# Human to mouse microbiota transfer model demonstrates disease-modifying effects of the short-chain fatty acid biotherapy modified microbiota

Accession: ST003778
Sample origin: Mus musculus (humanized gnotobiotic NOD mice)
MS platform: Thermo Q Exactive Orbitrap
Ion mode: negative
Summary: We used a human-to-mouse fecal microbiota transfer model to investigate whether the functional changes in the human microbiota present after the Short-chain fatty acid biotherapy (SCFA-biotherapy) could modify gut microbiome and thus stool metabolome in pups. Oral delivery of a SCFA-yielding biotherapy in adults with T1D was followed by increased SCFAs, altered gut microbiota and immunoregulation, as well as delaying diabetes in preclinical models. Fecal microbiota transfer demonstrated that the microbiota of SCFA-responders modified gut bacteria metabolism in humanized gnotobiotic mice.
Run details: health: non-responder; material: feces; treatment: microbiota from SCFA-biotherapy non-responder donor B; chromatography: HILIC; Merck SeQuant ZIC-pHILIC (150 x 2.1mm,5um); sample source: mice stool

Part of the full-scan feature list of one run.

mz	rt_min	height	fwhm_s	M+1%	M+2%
414.1389	11.71	4.6e5	32	40	-
371.1449	11.71	2.8e5	33	-	-
133.0505	11.72	4.4e5	28	-	-
256.0590	11.72	3.3e5	16	-	-
455.1665	11.72	2.9e5	28	-	-
344.0805	11.72	2.5e5	28	-	-
306.0650	11.72	2.4e5	38	-	-
153.0391	11.74	1.7e6	17	-	-
347.1460	11.74	7.0e5	20	-	-
263.0229	11.74	4.1e5	27	-	-
415.1741	11.74	2.8e5	65	-	-
164.0352	11.74	2.5e5	30	-	-
511.1773	11.75	2.6e5	26	-	-
313.0563	11.77	5.1e5	22	-	-
334.1144	11.77	3.2e5	68	-	-
198.0771	11.77	3.0e5	90	-	-
350.1093	11.77	2.8e5	17	-	-
307.0857	11.78	2.0e6	18	-	-
274.1409	11.78	2.0e6	18	-	-
535.1081	11.78	2.7e5	19	-	-
360.1284	11.78	2.6e5	47	-	-
318.0829	11.80	1.8e6	20	-	-
329.1472	11.80	8.8e5	23	-	-
322.1156	11.80	8.7e5	23	25	-
306.1194	11.80	8.6e5	97	-	-
173.0079	11.80	7.2e5	17	-	-
373.1736	11.80	5.8e5	83	-	-
178.0720	11.80	3.9e5	19	-	-
339.1924	11.80	3.2e5	14	-	-
453.1505	11.80	2.9e5	22	-	-
213.0006	11.80	2.7e5	13	-	-
217.0357	11.82	5.9e5	25	-	-
138.0675	11.82	4.1e5	18	-	-
174.0407	11.82	3.6e5	26	-	-
298.0914	11.82	3.2e5	38	-	-
256.0939	11.83	7.1e5	30	-	-
225.0991	11.83	6.5e5	17	-	-
130.0985	11.83	3.4e5	57	-	-
258.1094	11.85	4.7e5	37	-	-
264.0602	11.85	2.4e5	13	-	-
420.1603	11.85	2.4e5	24	-	-
182.0566	11.86	9.9e5	25	-	-
293.0879	11.86	8.2e5	116	-	-
431.0825	11.86	6.6e5	22	-	-
251.0772	11.88	2.2e6	52	-	-
220.0395	11.88	1.4e6	14	-	-
259.0823	11.88	9.8e5	27	-	-
346.1619	11.88	4.4e5	44	-	-
319.1154	11.89	4.0e5	21	-	-
290.0541	11.89	3.3e5	18	-	-
349.1618	11.89	3.2e5	21	-	-
277.0387	11.89	3.1e5	11	-	-
290.1151	11.89	2.6e5	11	-	-
275.1442	11.89	2.6e5	17	-	-
425.1674	11.91	6.3e5	15	-	-
164.0646	11.91	3.2e5	22	-	-
375.1405	11.91	2.3e5	31	-	-
250.0390	11.92	7.0e5	17	-	-
311.1376	11.92	3.7e5	18	-	-
515.1986	11.92	2.8e5	66	-	-
317.0817	11.94	8.9e5	16	-	-
308.1352	11.94	3.0e5	30	-	-
238.0581	11.95	2.4e6	16	-	-
342.1173	11.95	9.9e5	24	24	-
312.0701	11.95	8.8e5	24	16	-
232.0286	11.95	4.4e5	23	-	-
374.0706	11.95	3.4e5	25	-	-
240.0532	11.95	2.9e5	37	-	-
581.1824	11.95	2.7e5	14	-	-
146.0822	11.95	2.5e5	34	-	-
173.0818	11.97	7.5e5	47	-	-
271.0934	11.97	6.1e5	26	-	-
203.0325	11.97	6.0e5	14	-	-
234.0381	11.97	4.9e5	26	-	-
208.0837	11.97	2.5e5	16	-	-
205.0350	11.98	7.2e5	20	-	-
187.0610	11.98	6.7e5	26	-	-
176.0352	11.98	5.6e5	14	-	-
144.0301	11.98	2.6e5	32	-	-
215.0926	12.00	7.6e5	95	-	-
178.0509	12.00	5.0e5	17	-	-
138.0638	12.00	3.7e5	13	-	-
345.1092	12.00	3.6e5	27	-	-
513.1930	12.00	2.5e5	16	-	-
445.1473	12.00	2.4e5	27	-	-
243.1238	12.01	6.6e5	51	-	-
305.0211	12.01	4.1e5	16	-	-
399.1506	12.01	3.7e5	75	-	-
260.0401	12.01	3.0e5	20	-	-
290.0617	12.01	2.9e5	16	-	-
150.0557	12.01	2.7e5	23	-	-
255.0505	12.03	2.7e5	20	-	-
119.0348	12.04	1.0e6	27	-	-
147.0662	12.04	7.0e5	18	-	-
274.0555	12.04	7.0e5	18	-	-
225.0493	12.04	4.5e5	23	-	-
113.0356	12.04	4.3e5	20	-	-
213.0769	12.04	3.4e5	43	-	-
160.0403	12.04	2.6e5	27	-	-
108.0454	12.04	2.6e5	36	-	-
328.1388	12.04	2.4e5	37	-	-
240.0875	12.06	4.2e5	57	-	-
258.0746	12.06	3.3e5	19	-	-
243.0622	12.06	2.5e5	20	-	-
222.0982	12.09	2.0e6	16	10	-
231.0873	12.09	1.3e6	50	-	-
204.0299	12.09	8.6e5	24	-	-
162.0308	12.09	7.5e5	22	-	-
361.1277	12.09	6.3e5	19	-	-
345.0802	12.09	6.1e5	57	-	-
190.0544	12.09	4.8e5	22	-	-
297.1455	12.09	3.1e5	16	-	-
161.0090	12.09	2.9e5	15	-	-
298.1051	12.09	2.6e5	26	-	-
244.0461	12.11	1.5e6	15	12	-
372.0256	12.11	9.9e5	18	19	-
328.1156	12.11	4.7e5	26	-	-
206.0668	12.11	2.9e5	33	-	-
149.0331	12.11	2.6e5	7	-	-
258.1822	12.11	2.6e5	24	-	-
179.0501	12.11	2.5e5	8	-	-
237.0881	12.12	3.2e5	26	-	-
421.1349	12.14	7.0e5	26	-	-
171.0277	12.14	4.9e5	22	-	-
299.0995	12.14	2.8e5	28	-	-
302.1231	12.14	2.5e5	16	-	-
316.1157	12.15	9.5e5	32	20	-
186.0766	12.15	6.1e5	50	-	-
308.1003	12.15	5.6e5	31	-	-
277.1162	12.15	4.3e5	17	-	-
276.1088	12.17	1.1e6	94	-	-
395.1197	12.17	3.2e5	21	-	-
180.0523	12.17	2.9e5	11	-	-
473.1501	12.17	2.4e5	20	-	-
128.0716	12.18	7.9e5	17	-	-
263.0348	12.18	2.8e5	17	-	-
441.1516	12.18	2.3e5	23	-	-
203.0924	12.20	1.4e6	45	-	-
179.0350	12.20	1.2e6	22	-	-
381.0278	12.20	6.0e5	21	-	-
347.0965	12.20	5.5e5	22	-	-
192.0424	12.20	2.7e5	26	-	-
246.1094	12.20	2.3e5	36	-	-
244.0938	12.21	5.6e5	26	-	-
218.9944	12.21	3.6e5	14	-	-
409.0419	12.23	1.2e6	48	-	-
569.1142	12.23	8.6e5	20	-	-
195.0298	12.23	3.3e5	22	-	-
234.0617	12.23	3.0e5	23	-	-
385.0238	12.23	3.0e5	16	-	-
170.9967	12.23	2.9e5	13	-	-
326.0882	12.23	2.6e5	29	-	-
389.0573	12.24	7.3e5	32	-	-
204.0516	12.24	6.4e5	36	-	-
268.0131	12.24	4.5e5	16	-	-
276.0813	12.24	4.1e5	21	-	-
383.0250	12.24	3.9e5	20	-	-
431.0235	12.24	2.8e5	45	-	-
338.0487	12.24	2.7e5	20	-	-
412.1473	12.24	2.7e5	28	-	-
316.0661	12.26	1.6e6	20	12	-
333.1461	12.26	6.1e5	13	-	-
145.0617	12.26	5.0e5	19	-	-
353.1464	12.26	3.5e5	26	-	-
388.0633	12.27	2.3e6	50	-	-
315.0841	12.27	3.7e5	17	-	-
302.0456	12.27	3.0e5	16	-	-
385.0925	12.29	5.2e5	19	27	-
171.0411	12.29	4.3e5	28	-	-
396.1288	12.29	3.7e5	38	-	-
284.0548	12.29	3.4e5	15	-	-
205.0828	12.30	5.0e5	26	-	-
259.0710	12.32	4.8e5	13	-	-
181.0176	12.32	3.9e5	17	-	-
287.1367	12.32	2.7e5	15	-	-
219.0316	12.32	2.5e5	13	-	-
160.0614	12.33	1.5e6	35	-	-
239.1148	12.33	9.4e5	15	-	-
272.1248	12.33	4.8e5	14	-	-
533.0669	12.33	3.2e5	15	-	-
511.0852	12.35	1.8e6	15	24	-
258.0610	12.35	5.2e5	29	-	-
282.0605	12.35	2.9e5	64	-	-
268.0452	12.35	2.6e5	14	-	-
122.0854	12.36	1.5e6	15	-	-
289.1048	12.36	5.8e5	26	-	-
255.0393	12.36	5.0e5	14	-	-
188.0928	12.36	3.7e5	42	-	-
209.0124	12.36	3.6e5	28	-	-
210.0774	12.36	3.0e5	25	-	-
408.1510	12.36	3.0e5	65	-	-
321.1017	12.36	2.5e5	32	-	-
387.1397	12.38	5.2e5	29	-	-
200.0564	12.39	2.1e6	25	-	-
332.1467	12.39	2.9e5	85	-	-
338.1095	12.39	2.6e5	27	-	-
233.1029	12.41	1.2e6	47	-	-
255.0703	12.41	1.1e6	24	-	-
294.9035	12.41	4.4e5	71	-	-
264.0600	12.41	4.3e5	16	-	-
